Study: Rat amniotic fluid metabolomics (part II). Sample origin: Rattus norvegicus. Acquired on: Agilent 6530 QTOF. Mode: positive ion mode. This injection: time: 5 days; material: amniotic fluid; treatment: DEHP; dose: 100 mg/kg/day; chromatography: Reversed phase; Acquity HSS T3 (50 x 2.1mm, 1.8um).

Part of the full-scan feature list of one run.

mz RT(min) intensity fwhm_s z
186.995 10.69 2.1e3 6 -
127.985 10.73 3.3e3 73 -
134.548 10.76 5.4e3 5 -
268.088 10.76 2.8e3 5 -
185.116 10.76 2.2e3 6 -
171.102 10.77 5.9e3 6 1
143.997 10.77 5.3e3 162 -
227.060 10.77 3.7e3 5 1
740.383 10.78 2.1e3 17 -
249.113 10.81 2.2e3 5 -
139.966 10.86 1.9e3 48 -
116.069 10.87 1.9e3 102 -
140.991 10.89 2.0e3 8 -
136.042 10.94 2.0e3 17 -
144.985 10.98 2.3e3 33 -
170.988 10.99 2.0e3 12 -
184.992 11.01 4.3e3 15 -
168.984 11.06 2.3e3 12 -
209.097 11.06 2.1e3 4 -
134.040 11.07 1.9e3 181 -
186.993 11.08 2.3e3 26 -
186.991 11.09 2.1e3 7 -
155.105 11.09 2.0e3 4 -
237.113 11.09 1.9e3 4 -
227.127 11.11 4.7e3 8 -
163.039 11.14 7.0e3 5 -
168.986 11.15 2.1e3 11 -
137.524 11.15 2.0e3 5 -
151.038 11.18 2.2e3 23 -
186.993 11.30 2.2e3 12 -
229.141 11.33 4.8e3 5 1
186.991 11.42 2.1e3 3 -
186.995 11.48 2.5e3 8 -
145.956 11.48 2.0e3 127 -
170.990 11.48 2.0e3 30 -
151.036 11.51 2.4e3 52 -
144.985 11.52 2.4e3 47 -
310.202 11.53 3.6e3 6 -
588.410 11.53 2.8e3 6 1
211.101 11.57 2.5e3 4 -
213.066 11.68 6.7e3 5 -
191.085 11.68 3.2e3 5 -
168.985 11.68 2.8e3 39 -
143.996 11.82 5.2e3 46 -
361.140 11.88 1.9e3 5 -
136.040 11.90 2.3e3 16 -
200.025 11.92 1.9e3 97 -
227.126 11.93 2.7e3 8 -
173.978 11.94 2.0e3 61 -
143.033 12.03 2.6e3 74 -
170.990 12.08 2.1e3 31 -
222.960 12.14 2.6e3 245 -
140.993 12.14 2.0e3 8 -
237.147 12.14 1.9e3 3 -
170.991 12.15 2.2e3 23 -
348.216 12.19 2.2e3 5 1
151.036 12.24 2.4e3 12 -
290.143 12.24 3.2e3 5 -
186.992 12.25 2.4e3 50 -
214.918 12.30 1.9e3 62 -
194.118 12.40 4.1e3 503 -
136.042 12.42 2.1e3 16 -
140.989 12.47 2.5e3 8 -
303.085 12.47 2.4e3 6 -
170.989 12.47 1.9e3 10 -
186.993 12.48 2.4e3 9 -
144.985 12.50 2.3e3 35 -
222.147 12.58 2.0e3 7 -
143.032 12.59 2.4e3 39 -
254.173 12.59 2.1e3 7 -
186.993 12.62 2.5e3 7 -
151.037 12.63 2.5e3 31 -
136.041 12.66 2.1e3 6 -
299.112 12.67 4.1e3 4 1
143.033 12.71 2.5e3 34 -
186.991 12.71 2.4e3 11 1
144.985 12.82 2.6e3 68 -
317.190 12.82 2.1e3 6 1
149.006 12.89 2.1e3 4 -
173.978 12.90 2.0e3 33 -
140.993 12.93 2.2e3 6 -
151.037 12.99 2.2e3 23 -
145.956 13.01 2.2e3 79 -
136.042 13.09 2.0e3 14 -
145.955 13.13 2.3e3 10 -
140.991 13.19 2.4e3 8 -
132.003 13.22 4.5e3 680 -
129.027 13.33 1.9e3 4 -
281.222 13.35 2.9e3 5 -
168.985 13.39 3.2e3 104 -
140.992 13.44 2.2e3 6 -
143.033 13.45 2.2e3 4 -
140.987 13.47 2.4e3 8 -
151.036 13.47 2.2e3 16 -
214.920 13.49 1.9e3 11 -
136.041 13.49 2.0e3 12 -
170.989 13.50 2.1e3 18 -
144.983 13.52 2.4e3 9 -
214.089 13.53 2.3e3 6 -
236.072 13.54 7.9e3 5 -
214.091 13.54 2.4e3 4 -
168.985 13.60 2.9e3 12 -
249.112 13.61 2.6e3 5 -
200.025 13.64 2.1e3 76 -
143.031 13.64 2.4e3 38 -
170.988 13.64 2.1e3 21 -
151.036 13.67 2.3e3 9 -
225.113 13.74 1.2e4 5 1
185.117 13.75 4.5e3 6 -
140.993 13.75 2.3e3 5 -
143.034 13.76 2.1e3 9 -
151.038 13.77 2.2e3 12 -
144.985 13.80 2.5e3 17 -
140.994 13.89 2.3e3 6 -
261.111 13.91 5.4e3 5 1
128.989 13.94 5.5e3 4 -
168.984 13.99 3.3e3 44 -
136.041 13.99 2.0e3 14 -
170.992 14.01 1.9e3 10 -
173.977 14.04 2.2e3 62 -
129.027 14.04 2.1e3 2 -
186.992 14.04 2.8e3 4 -
170.989 14.08 2.0e3 27 -
242.144 14.14 3.0e3 8 -
187.133 14.14 2.9e3 7 1
139.967 14.15 2.8e3 260 -
155.107 14.16 3.7e3 7 1
210.123 14.16 2.0e3 6 -
345.207 14.22 6.1e3 5 1
367.190 14.23 3.7e3 4 1
151.036 14.23 2.5e3 47 -
186.990 14.29 2.8e3 84 -
136.041 14.37 2.1e3 13 -
213.147 14.40 5.4e3 6 -
214.918 14.44 2.1e3 71 -
129.027 14.46 2.1e3 7 -
237.163 14.50 4.0e3 7 -
140.987 14.50 2.6e3 5 -
332.206 14.51 2.1e3 5 -
331.206 14.52 1.1e4 5 1
140.993 14.53 2.3e3 4 -
277.144 14.54 9.0e3 5 1
317.137 14.55 1.1e4 5 1
186.989 14.55 3.0e3 7 -
178.564 14.55 3.0e3 5 -
187.568 14.55 2.0e3 4 -
239.135 14.55 2.0e3 3 -
129.028 14.57 2.1e3 13 -
97.970 14.59 5.7e3 499 -
144.986 14.59 2.3e3 6 -
227.163 14.62 2.1e3 6 -
59.050 14.63 3.0e3 7 -
186.990 14.64 2.8e3 8 -
191.164 14.65 3.5e3 7 -
289.142 14.65 2.0e3 6 -
216.196 14.70 9.1e3 5 1
315.121 14.70 8.0e3 5 1
136.041 14.72 2.0e3 26 -
186.987 14.75 2.8e3 4 -
140.991 14.79 2.6e3 20 -
143.032 14.81 2.7e3 128 -
116.028 14.82 1.9e3 127 -
186.991 14.87 3.0e3 12 -
140.995 14.89 3.0e3 5 -
324.230 14.90 2.0e3 4 -
277.143 14.92 4.5e3 12 1
249.113 14.98 3.0e3 4 -
265.144 14.98 2.3e3 13 -
136.040 14.98 2.2e3 6 -
173.976 14.99 2.1e3 39 -
156.991 15.00 2.2e3 29 -
140.992 15.00 2.7e3 6 -
129.026 15.00 2.3e3 23 -
177.056 15.01 3.4e3 5 -
140.068 15.03 2.6e3 325 -
347.185 15.05 3.0e3 5 1
297.167 15.10 4.1e3 8 -
151.557 15.10 3.8e3 5 2
205.017 15.10 2.8e3 7 -
57.070 15.10 2.5e3 6 -
307.088 15.10 3.5e3 6 1
261.084 15.10 2.4e3 4 -
302.107 15.11 3.5e3 6 -
139.965 15.14 2.6e3 4 -
233.116 15.17 4.3e3 6 -
140.993 15.20 2.8e3 5 -
168.016 15.20 1.9e3 97 -
145.956 15.21 3.2e3 161 -
307.092 15.25 2.1e3 8 -
254.172 15.26 6.1e3 6 -
151.037 15.27 2.3e3 33 -
232.190 15.27 2.1e3 5 -
255.160 15.29 3.2e3 5 -
156.991 15.29 2.1e3 15 -
129.026 15.32 2.1e3 5 -
179.571 15.34 8.6e3 5 2
165.091 15.35 1.2e4 6 1
278.152 15.35 1.1e4 5 -
277.146 15.35 1.0e4 6 -
261.148 15.35 5.5e3 5 1
363.113 15.35 4.3e3 6 1
300.133 15.35 5.3e3 5 -
317.116 15.35 2.2e3 3 -
186.989 15.37 3.4e3 26 -
140.989 15.41 3.1e3 14 -
317.137 15.44 4.4e3 5 1
369.205 15.45 1.2e4 6 1
347.222 15.45 9.9e3 5 1
173.974 15.48 2.0e3 10 -
299.127 15.51 9.8e3 5 1
277.147 15.51 1.9e3 4 -
265.178 15.53 5.6e3 7 1
170.990 15.55 1.9e3 25 -
273.110 15.55 2.4e3 7 1
151.037 15.56 2.2e3 24 -
136.038 15.57 2.2e3 5 -
140.067 15.59 2.0e3 5 -
186.992 15.62 2.8e3 5 -
156.991 15.64 1.9e3 8 -
136.042 15.65 2.0e3 35 -
315.134 15.65 2.0e3 4 1
129.026 15.65 2.6e3 15 -
173.977 15.67 2.0e3 22 -
222.960 15.69 2.4e3 12 -
247.132 15.77 2.4e3 5 -
139.969 15.77 2.2e3 6 -
247.130 15.78 2.7e3 5 -
204.983 15.79 3.0e3 5 -
388.107 15.80 1.0e4 5 1
328.107 15.80 9.3e3 4 2
655.206 15.80 8.1e3 4 1
161.117 15.80 8.0e3 5 1
353.098 15.80 7.3e3 5 1
639.240 15.80 5.8e3 4 1
125.096 15.80 5.6e3 5 -
97.101 15.80 4.6e3 5 1
309.135 15.80 4.2e3 5 1
83.086 15.80 3.5e3 5 -
404.078 15.80 2.8e3 5 -
165.040 15.80 2.5e3 5 -
196.556 15.80 2.1e3 4 -
394.072 15.80 8.2e3 5 1
363.053 15.80 4.0e3 5 1
237.147 15.80 2.4e3 7 -
140.989 15.84 3.0e3 9 -
162.088 15.84 1.9e3 4 -
141.573 15.85 2.5e3 5 -
282.140 15.85 2.9e3 5 -
162.085 15.86 2.3e3 5 2
245.115 15.89 9.8e3 6 1
223.133 15.89 4.9e3 5 -
182.985 15.90 9.6e3 713 -
96.962 15.90 4.3e3 614 -
222.959 15.93 2.3e3 13 -
247.131 15.97 4.7e3 6 -
225.147 15.98 2.9e3 9 -
245.102 15.99 5.8e3 7 -
223.122 15.99 4.3e3 8 1
173.976 16.00 2.1e3 43 -
151.036 16.00 2.1e3 13 -
140.962 16.01 2.1e3 9 -
168.016 16.03 1.9e3 13 -
136.042 16.05 2.2e3 13 -
265.178 16.07 3.0e3 5 -
214.918 16.09 2.3e3 54 -
266.156 16.13 3.0e3 7 -
298.180 16.14 2.3e3 8 -
193.158 16.15 2.7e3 6 -
312.149 16.15 6.6e3 6 -
140.584 16.15 2.5e3 7 -
154.089 16.15 2.1e3 8 2
268.190 16.16 6.3e3 7 -
477.367 16.16 3.2e3 6 -
222.959 16.16 2.2e3 26 -
161.096 16.17 7.1e3 6 2
211.169 16.17 3.3e3 5 1
136.041 16.17 2.1e3 7 -
186.989 16.18 3.5e3 49 -
133.576 16.18 3.0e3 7 -
183.081 16.18 2.4e3 8 -
266.154 16.20 2.2e3 5 -
170.988 16.22 1.9e3 5 -
186.990 16.27 3.2e3 13 1
156.991 16.30 1.9e3 16 -
140.963 16.41 2.3e3 8 -
168.016 16.41 2.0e3 32 -
129.024 16.43 2.6e3 7 -
409.164 16.49 9.0e3 5 1
140.991 16.51 3.3e3 9 -
289.177 16.51 3.1e3 5 1
129.028 16.55 2.2e3 3 -
140.994 16.57 2.8e3 5 -
224.097 16.58 3.9e3 5 -
271.088 16.58 2.3e3 5 -
343.153 16.70 3.8e3 4 -
200.025 16.70 2.6e3 164 -
222.960 16.70 2.2e3 28 -
173.976 16.73 2.0e3 15 -
142.967 16.74 6.4e3 610 -
257.114 16.74 4.0e3 5 1
257.117 16.75 4.5e3 9 -
299.165 16.76 2.0e3 4 -
143.031 16.81 2.8e3 103 -
246.153 16.89 8.7e3 7 1
140.991 16.90 3.3e3 17 -
245.152 16.91 3.0e3 6 -
350.988 16.94 4.3e3 7 -
348.990 16.95 3.9e3 8 -
222.959 16.99 2.1e3 7 -
257.172 17.00 2.9e3 5 -
173.975 17.01 1.9e3 13 -
129.026 17.01 2.9e3 20 -
136.037 17.03 2.5e3 4 -
391.210 17.03 2.3e3 5 1
140.962 17.03 2.3e3 12 -
129.028 17.04 2.7e3 12 -
273.110 17.05 9.6e3 5 1
251.134 17.05 2.6e3 5 -
259.096 17.06 3.5e3 5 -
331.153 17.11 5.9e3 4 1
249.112 17.12 5.0e3 4 -
207.137 17.14 2.2e3 7 -
228.134 17.14 2.0e3 6 -
302.270 17.15 2.5e3 5 1
136.044 17.15 1.9e3 11 -
228.137 17.16 2.4e3 5 -
156.992 17.16 2.2e3 28 -
144.982 17.17 2.6e3 3 -
168.016 17.17 2.4e3 76 -
371.185 17.19 2.5e3 6 1
136.039 17.21 2.2e3 6 -
484.305 17.21 2.0e3 7 1
140.994 17.21 3.3e3 12 -
275.162 17.25 2.3e3 5 -
227.164 17.25 2.0e3 6 -
253.172 17.26 2.0e3 2 -
129.025 17.26 2.6e3 10 -
826.079 17.28 3.6e3 6 3
271.169 17.29 2.6e3 5 -
230.249 17.31 8.3e3 5 1
282.204 17.31 2.7e3 7 -
139.967 17.31 2.7e3 130 -
195.584 17.32 5.6e3 6 -
136.046 17.32 2.0e3 9 -
140.994 17.33 3.4e3 5 -
214.252 17.33 2.1e3 9 -
273.146 17.34 6.9e3 5 1
398.243 17.34 6.2e3 6 1
233.155 17.34 2.4e3 5 -
156.989 17.34 2.2e3 8 -
195.103 17.38 9.2e3 6 -
158.052 17.38 3.8e3 6 2
149.060 17.38 2.7e3 7 -
222.960 17.38 2.2e3 49 -
277.178 17.41 2.4e3 7 -
129.027 17.41 2.8e3 23 -
153.573 17.44 5.0e3 4 2
249.148 17.45 4.2e3 5 -
290.269 17.46 1.1e4 5 1
274.275 17.46 3.1e3 5 -
140.989 17.47 3.6e3 11 -
255.160 17.48 2.2e3 15 -
156.990 17.48 2.2e3 3 -
334.297 17.52 2.1e3 5 -
155.030 17.53 1.9e3 36 -
345.132 17.56 7.4e3 5 1
172.169 17.56 7.5e3 5 1
209.154 17.59 2.0e3 5 -
296.220 17.61 3.4e3 7 -
301.284 17.63 2.6e3 5 -
151.036 17.63 2.5e3 152 -
333.240 17.64 4.4e3 6 -
373.236 17.65 2.8e3 5 1
295.192 17.68 7.1e3 6 -
317.173 17.68 5.4e3 5 1
140.962 17.68 2.1e3 4 -
273.183 17.69 3.9e3 5 1
187.588 17.69 2.0e3 4 2
279.103 17.70 2.9e3 5 1
269.173 17.71 4.7e3 7 1
237.149 17.71 2.9e3 9 -
136.041 17.72 2.0e3 7 -
186.987 17.75 4.4e3 87 -
207.138 17.80 2.2e3 6 -
140.994 17.81 3.6e3 10 -
221.151 17.83 2.2e3 7 -
156.990 17.86 2.1e3 20 -
129.026 17.87 3.2e3 23 -
409.259 17.89 4.0e3 5 -
581.299 17.89 2.5e3 5 1
519.330 17.90 1.1e4 5 1
140.994 17.90 3.9e3 6 -
479.338 17.90 3.1e3 4 1
245.116 17.93 4.5e3 5 -
235.166 17.95 2.7e3 8 -
173.975 17.95 2.0e3 34 -
280.188 17.96 4.2e3 5 -
235.169 17.96 2.4e3 5 -
140.962 17.96 2.4e3 7 -
136.041 17.97 1.9e3 6 -
